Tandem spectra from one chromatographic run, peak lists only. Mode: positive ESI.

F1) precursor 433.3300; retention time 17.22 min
BEGIN PEAKS
m/z 85.083: 45
m/z 127.027: 61
m/z 141.097: 75
m/z 149.073: 15
m/z 275.091: 93
m/z 289.159: 100
m/z 293.134: 30
m/z 307.107: 19
m/z 415.205: 22
m/z 416.193: 15
END PEAKS

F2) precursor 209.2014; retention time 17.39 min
BEGIN PEAKS
m/z 100.096: 11
m/z 135.157: 5
m/z 139.168: 23
m/z 149.043: 58
m/z 151.166: 5
m/z 152.185: 26
m/z 167.088: 41
m/z 182.222: 53
m/z 191.129: 100
m/z 192.242: 15
END PEAKS

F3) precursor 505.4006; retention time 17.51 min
BEGIN PEAKS
m/z 445.364: 18
m/z 446.218: 19
m/z 447.376: 10
m/z 459.436: 9
m/z 461.069: 12
m/z 469.092: 12
m/z 487.354: 42
m/z 488.359: 21
m/z 497.027: 97
m/z 505.395: 100
END PEAKS

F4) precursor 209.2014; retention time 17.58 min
BEGIN PEAKS
m/z 100.135: 17
m/z 124.149: 10
m/z 139.177: 24
m/z 149.022: 48
m/z 151.117: 8
m/z 153.181: 11
m/z 166.911: 31
m/z 182.162: 47
m/z 191.022: 100
m/z 192.212: 20
END PEAKS

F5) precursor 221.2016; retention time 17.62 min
BEGIN PEAKS
m/z 123.144: 9
m/z 133.176: 7
m/z 161.171: 12
m/z 163.192: 29
m/z 165.119: 9
m/z 175.104: 19
m/z 177.141: 8
m/z 179.132: 14
m/z 203.125: 100
m/z 204.186: 33
END PEAKS

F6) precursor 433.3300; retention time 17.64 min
BEGIN PEAKS
m/z 85.068: 35
m/z 127.066: 59
m/z 141.047: 76
m/z 149.004: 20
m/z 275.071: 100
m/z 289.242: 74
m/z 293.186: 21
m/z 307.142: 25
m/z 415.234: 20
m/z 416.187: 20
END PEAKS

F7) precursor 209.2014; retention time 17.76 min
BEGIN PEAKS
m/z 135.108: 7
m/z 139.143: 26
m/z 149.000: 60
m/z 151.130: 12
m/z 152.114: 29
m/z 167.160: 42
m/z 181.209: 5
m/z 182.195: 62
m/z 191.070: 100
m/z 192.198: 14
END PEAKS

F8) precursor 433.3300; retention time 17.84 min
BEGIN PEAKS
m/z 99.108: 20
m/z 127.097: 56
m/z 141.137: 74
m/z 149.112: 16
m/z 275.074: 100
m/z 289.132: 100
m/z 293.161: 29
m/z 307.174: 23
m/z 415.378: 25
m/z 416.326: 19
END PEAKS

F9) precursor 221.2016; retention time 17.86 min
BEGIN PEAKS
m/z 112.998: 8
m/z 125.136: 7
m/z 161.178: 23
m/z 163.060: 17
m/z 164.917: 18
m/z 175.128: 26
m/z 178.934: 23
m/z 193.158: 12
m/z 203.124: 100
m/z 204.106: 20
END PEAKS

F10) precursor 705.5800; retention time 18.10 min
BEGIN PEAKS
m/z 184.074: 100
m/z 185.077: 26
m/z 186.078: 11
END PEAKS

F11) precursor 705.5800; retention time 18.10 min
BEGIN PEAKS
m/z 184.096: 100
m/z 185.078: 30
m/z 186.096: 9
m/z 686.679: 4
m/z 687.633: 12
END PEAKS

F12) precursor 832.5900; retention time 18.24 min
BEGIN PEAKS
m/z 184.069: 100
m/z 772.543: 3
m/z 815.742: 2
END PEAKS

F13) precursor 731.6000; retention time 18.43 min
BEGIN PEAKS
m/z 125.000: 2
m/z 184.074: 100
m/z 185.077: 22
m/z 186.078: 7
m/z 237.080: 48
m/z 238.080: 20
m/z 311.098: 2
END PEAKS

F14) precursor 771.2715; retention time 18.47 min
BEGIN PEAKS
m/z 162.956: 100
m/z 164.954: 5
m/z 184.074: 87
m/z 185.076: 4
m/z 264.269: 3
m/z 549.489: 14
m/z 550.494: 6
m/z 692.341: 3
m/z 711.433: 38
m/z 712.438: 21
END PEAKS

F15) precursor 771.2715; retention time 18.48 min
BEGIN PEAKS
m/z 184.098: 2
m/z 587.483: 3
m/z 711.459: 100
m/z 712.465: 52
END PEAKS

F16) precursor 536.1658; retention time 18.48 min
BEGIN PEAKS
m/z 147.066: 15
m/z 149.045: 48
m/z 221.085: 15
m/z 281.052: 100
m/z 282.053: 12
m/z 299.063: 62
m/z 326.967: 13
m/z 341.019: 16
m/z 344.978: 16
m/z 415.038: 48
END PEAKS

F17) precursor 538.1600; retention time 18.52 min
BEGIN PEAKS
m/z 147.066: 24
m/z 149.045: 74
m/z 281.052: 87
m/z 282.052: 41
m/z 283.049: 100
m/z 299.062: 52
m/z 300.063: 25
m/z 301.060: 66
m/z 343.017: 22
m/z 417.035: 85
END PEAKS

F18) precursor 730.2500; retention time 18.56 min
BEGIN PEAKS
m/z 184.052: 21
m/z 237.080: 12
m/z 680.090: 3
m/z 681.198: 100
END PEAKS

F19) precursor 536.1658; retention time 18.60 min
BEGIN PEAKS
m/z 147.066: 15
m/z 149.045: 46
m/z 221.085: 14
m/z 281.052: 100
m/z 299.062: 63
m/z 326.966: 12
m/z 341.019: 15
m/z 344.977: 16
m/z 359.029: 10
m/z 415.038: 49
END PEAKS

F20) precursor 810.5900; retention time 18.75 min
BEGIN PEAKS
m/z 184.015: 100
m/z 185.010: 25
m/z 186.039: 10
m/z 752.711: 2
m/z 793.487: 9
m/z 810.594: 8
END PEAKS

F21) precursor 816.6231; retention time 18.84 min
BEGIN PEAKS
m/z 478.427: 20
m/z 502.357: 44
m/z 631.611: 45
m/z 675.637: 33
m/z 757.594: 24
m/z 758.604: 61
m/z 780.451: 23
m/z 781.595: 18
m/z 798.285: 17
m/z 799.626: 100
END PEAKS

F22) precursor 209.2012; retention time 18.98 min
BEGIN PEAKS
m/z 113.144: 6
m/z 124.087: 16
m/z 139.092: 26
m/z 149.024: 62
m/z 151.182: 11
m/z 152.160: 30
m/z 153.201: 18
m/z 167.045: 43
m/z 182.177: 70
m/z 191.054: 100
END PEAKS

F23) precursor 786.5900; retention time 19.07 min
BEGIN PEAKS
m/z 184.019: 100
m/z 185.037: 23
m/z 186.072: 8
m/z 710.701: 5
m/z 726.702: 3
m/z 727.583: 4
m/z 728.683: 4
m/z 768.996: 3
END PEAKS

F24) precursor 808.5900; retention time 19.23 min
BEGIN PEAKS
m/z 184.071: 100
m/z 524.370: 3
m/z 616.743: 4
m/z 625.558: 2
m/z 628.641: 81
m/z 630.653: 8
m/z 646.651: 38
m/z 748.563: 9
m/z 749.560: 14
END PEAKS

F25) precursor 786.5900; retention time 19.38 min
BEGIN PEAKS
m/z 184.062: 100
m/z 185.033: 25
m/z 186.030: 10
m/z 727.545: 5
END PEAKS

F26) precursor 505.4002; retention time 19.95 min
BEGIN PEAKS
m/z 263.139: 6
m/z 407.200: 7
m/z 420.148: 5
m/z 430.296: 6
m/z 445.222: 16
m/z 447.285: 19
m/z 469.410: 5
m/z 487.329: 43
m/z 488.324: 37
m/z 496.982: 100
END PEAKS

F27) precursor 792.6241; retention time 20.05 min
BEGIN PEAKS
m/z 104.107: 32
m/z 125.000: 3
m/z 184.074: 100
m/z 262.254: 17
m/z 478.330: 16
m/z 651.534: 2
m/z 774.584: 9
END PEAKS

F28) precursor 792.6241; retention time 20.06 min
BEGIN PEAKS
m/z 184.038: 16
m/z 262.182: 7
m/z 478.300: 20
m/z 612.745: 14
m/z 651.538: 35
m/z 664.138: 8
m/z 733.574: 14
m/z 734.595: 26
m/z 756.668: 5
m/z 774.625: 100
END PEAKS

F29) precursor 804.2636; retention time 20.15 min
BEGIN PEAKS
m/z 237.076: 17
m/z 311.119: 2
m/z 533.206: 2
m/z 754.675: 20
m/z 755.294: 100
END PEAKS

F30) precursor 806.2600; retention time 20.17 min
BEGIN PEAKS
m/z 163.060: 3
m/z 237.080: 100
m/z 238.080: 28
m/z 239.076: 26
m/z 264.270: 2
m/z 311.098: 6
m/z 312.098: 2
m/z 313.096: 2
END PEAKS

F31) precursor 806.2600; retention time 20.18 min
BEGIN PEAKS
m/z 237.093: 10
m/z 238.177: 3
m/z 239.117: 4
m/z 535.146: 2
m/z 756.433: 10
m/z 757.280: 100
END PEAKS

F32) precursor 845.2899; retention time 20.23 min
BEGIN PEAKS
m/z 478.359: 39
m/z 479.351: 17
m/z 504.406: 43
m/z 505.399: 31
m/z 506.480: 10
m/z 588.428: 17
m/z 760.596: 100
m/z 774.671: 70
m/z 784.645: 76
m/z 785.671: 25
END PEAKS

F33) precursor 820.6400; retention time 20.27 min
BEGIN PEAKS
m/z 146.982: 20
m/z 184.074: 100
m/z 478.330: 8
m/z 504.346: 12
m/z 577.521: 14
m/z 599.504: 13
m/z 602.313: 7
m/z 723.491: 5
m/z 739.457: 3
m/z 798.533: 8
END PEAKS

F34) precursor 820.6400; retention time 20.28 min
BEGIN PEAKS
m/z 184.082: 13
m/z 761.599: 9
m/z 762.671: 26
m/z 782.619: 100
m/z 783.630: 27
m/z 803.722: 3
END PEAKS

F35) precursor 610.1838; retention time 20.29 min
BEGIN PEAKS
m/z 149.045: 14
m/z 221.085: 32
m/z 239.095: 8
m/z 266.999: 11
m/z 281.052: 20
m/z 285.010: 20
m/z 299.062: 12
m/z 355.070: 100
m/z 400.985: 14
m/z 415.037: 10
END PEAKS

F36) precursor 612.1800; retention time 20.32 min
BEGIN PEAKS
m/z 149.045: 24
m/z 221.085: 42
m/z 223.081: 18
m/z 281.052: 22
m/z 285.010: 25
m/z 287.008: 20
m/z 355.070: 59
m/z 356.071: 38
m/z 357.068: 100
m/z 402.983: 22
END PEAKS

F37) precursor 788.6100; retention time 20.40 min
BEGIN PEAKS
m/z 184.058: 100
m/z 185.034: 26
m/z 186.013: 10
END PEAKS

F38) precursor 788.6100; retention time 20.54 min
BEGIN PEAKS
m/z 184.057: 100
m/z 185.013: 24
m/z 186.017: 10
m/z 771.675: 3
END PEAKS

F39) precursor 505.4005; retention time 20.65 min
BEGIN PEAKS
m/z 417.189: 25
m/z 445.148: 32
m/z 446.188: 17
m/z 447.365: 34
m/z 449.413: 17
m/z 461.364: 16
m/z 487.383: 70
m/z 488.288: 86
m/z 496.804: 100
m/z 497.431: 46
END PEAKS

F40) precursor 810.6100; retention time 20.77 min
BEGIN PEAKS
m/z 125.000: 3
m/z 146.982: 7
m/z 184.074: 100
m/z 185.077: 6
m/z 264.270: 15
m/z 605.543: 3
m/z 626.521: 3
m/z 627.525: 10
m/z 630.620: 5
m/z 751.518: 6
END PEAKS

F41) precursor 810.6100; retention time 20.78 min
BEGIN PEAKS
m/z 184.040: 46
m/z 626.542: 8
m/z 627.591: 13
m/z 630.648: 73
m/z 632.676: 7
m/z 648.659: 36
m/z 750.585: 56
m/z 751.540: 100
m/z 792.641: 7
m/z 810.618: 8
END PEAKS

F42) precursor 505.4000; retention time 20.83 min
BEGIN PEAKS
m/z 385.198: 6
m/z 421.047: 8
m/z 445.104: 18
m/z 446.204: 7
m/z 447.315: 33
m/z 448.408: 6
m/z 461.040: 7
m/z 487.398: 41
m/z 488.319: 41
m/z 496.964: 100
END PEAKS

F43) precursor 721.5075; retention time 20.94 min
BEGIN PEAKS
m/z 184.103: 28
m/z 257.266: 35
m/z 343.356: 39
m/z 493.533: 34
m/z 507.299: 31
m/z 591.397: 30
m/z 661.646: 100
m/z 663.435: 77
m/z 686.116: 53
m/z 699.543: 61
END PEAKS

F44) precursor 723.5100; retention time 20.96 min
BEGIN PEAKS
m/z 599.581: 28
m/z 607.482: 4
m/z 608.378: 7
m/z 625.582: 7
m/z 638.279: 4
m/z 663.423: 45
m/z 664.513: 100
m/z 704.989: 6
m/z 705.654: 28
m/z 706.610: 27
END PEAKS

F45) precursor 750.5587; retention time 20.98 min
BEGIN PEAKS
m/z 125.000: 2
m/z 184.074: 100
m/z 185.077: 21
m/z 186.078: 5
m/z 551.325: 2
END PEAKS

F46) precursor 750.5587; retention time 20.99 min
BEGIN PEAKS
m/z 184.052: 100
m/z 185.029: 28
m/z 186.093: 8
m/z 390.295: 4
m/z 625.555: 7
m/z 626.629: 11
m/z 663.375: 29
m/z 732.287: 6
m/z 733.378: 4
m/z 744.434: 4
END PEAKS

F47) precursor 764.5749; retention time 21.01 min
BEGIN PEAKS
m/z 102.128: 100
m/z 184.074: 5
m/z 387.288: 2
END PEAKS

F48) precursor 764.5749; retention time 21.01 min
BEGIN PEAKS
m/z 184.046: 36
m/z 378.343: 91
m/z 387.303: 36
m/z 404.383: 54
m/z 583.628: 28
m/z 584.591: 24
m/z 623.634: 20
m/z 663.458: 100
m/z 746.590: 86
m/z 747.510: 30
END PEAKS

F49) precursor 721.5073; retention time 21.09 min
BEGIN PEAKS
m/z 184.031: 100
m/z 185.228: 28
m/z 479.830: 13
m/z 498.359: 14
m/z 533.601: 13
m/z 561.419: 24
m/z 628.755: 14
m/z 661.606: 11
m/z 663.572: 32
m/z 703.609: 15
END PEAKS

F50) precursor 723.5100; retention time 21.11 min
BEGIN PEAKS
m/z 184.121: 9
m/z 593.514: 10
m/z 599.561: 43
m/z 663.482: 52
m/z 664.578: 100
m/z 665.534: 9
m/z 667.332: 8
m/z 704.923: 10
m/z 705.586: 68
m/z 706.614: 62
END PEAKS

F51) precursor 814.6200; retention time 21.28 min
BEGIN PEAKS
m/z 184.021: 32
m/z 185.017: 9
m/z 186.002: 3
m/z 367.218: 8
m/z 430.307: 3
m/z 673.549: 3
m/z 691.546: 4
m/z 771.492: 86
m/z 772.108: 3
m/z 814.622: 100
END PEAKS

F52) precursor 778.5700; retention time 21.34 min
BEGIN PEAKS
m/z 385.311: 16
m/z 386.285: 30
m/z 387.279: 19
m/z 389.362: 11
m/z 390.326: 34
m/z 392.337: 71
m/z 393.317: 100
m/z 394.284: 51
m/z 760.595: 44
m/z 778.565: 17
END PEAKS

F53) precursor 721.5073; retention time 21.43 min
BEGIN PEAKS
m/z 184.035: 100
m/z 185.016: 10
m/z 521.246: 4
m/z 636.089: 4
m/z 660.533: 3
m/z 661.365: 11
m/z 663.547: 7
m/z 685.240: 7
m/z 703.443: 12
m/z 704.547: 8
END PEAKS

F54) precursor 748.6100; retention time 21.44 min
BEGIN PEAKS
m/z 184.040: 100
m/z 185.017: 19
m/z 186.042: 3
END PEAKS

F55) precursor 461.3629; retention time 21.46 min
BEGIN PEAKS
m/z 85.073: 37
m/z 99.094: 37
m/z 141.097: 75
m/z 148.967: 11
m/z 155.147: 59
m/z 289.048: 100
m/z 303.158: 69
m/z 307.153: 32
m/z 321.194: 25
m/z 443.306: 9
END PEAKS

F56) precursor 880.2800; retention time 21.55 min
BEGIN PEAKS
m/z 163.061: 4
m/z 223.064: 4
m/z 237.080: 100
m/z 238.080: 25
m/z 239.076: 22
m/z 311.098: 5
m/z 312.100: 2
m/z 313.096: 3
END PEAKS

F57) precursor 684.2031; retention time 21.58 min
BEGIN PEAKS
m/z 149.045: 26
m/z 221.085: 43
m/z 225.043: 25
m/z 281.052: 18
m/z 285.011: 17
m/z 341.019: 100
m/z 355.071: 62
m/z 359.030: 66
m/z 400.985: 16
m/z 429.090: 37
END PEAKS

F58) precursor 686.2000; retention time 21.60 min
BEGIN PEAKS
m/z 149.045: 47
m/z 221.085: 70
m/z 341.018: 88
m/z 342.019: 46
m/z 343.016: 100
m/z 355.070: 59
m/z 357.068: 70
m/z 359.029: 61
m/z 361.027: 68
m/z 431.088: 50
END PEAKS

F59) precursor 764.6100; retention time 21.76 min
BEGIN PEAKS
m/z 184.049: 100
m/z 185.034: 23
m/z 186.071: 7
END PEAKS

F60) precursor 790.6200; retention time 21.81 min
BEGIN PEAKS
m/z 125.000: 4
m/z 184.074: 100
m/z 185.077: 24
m/z 186.078: 10
END PEAKS

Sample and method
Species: Homo sapiens
MS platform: LTQ Velos ETD
Clinical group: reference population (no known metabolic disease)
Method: lipidomics LC-MS/MS positive mode
Material: cerebrospinal fluid
Study: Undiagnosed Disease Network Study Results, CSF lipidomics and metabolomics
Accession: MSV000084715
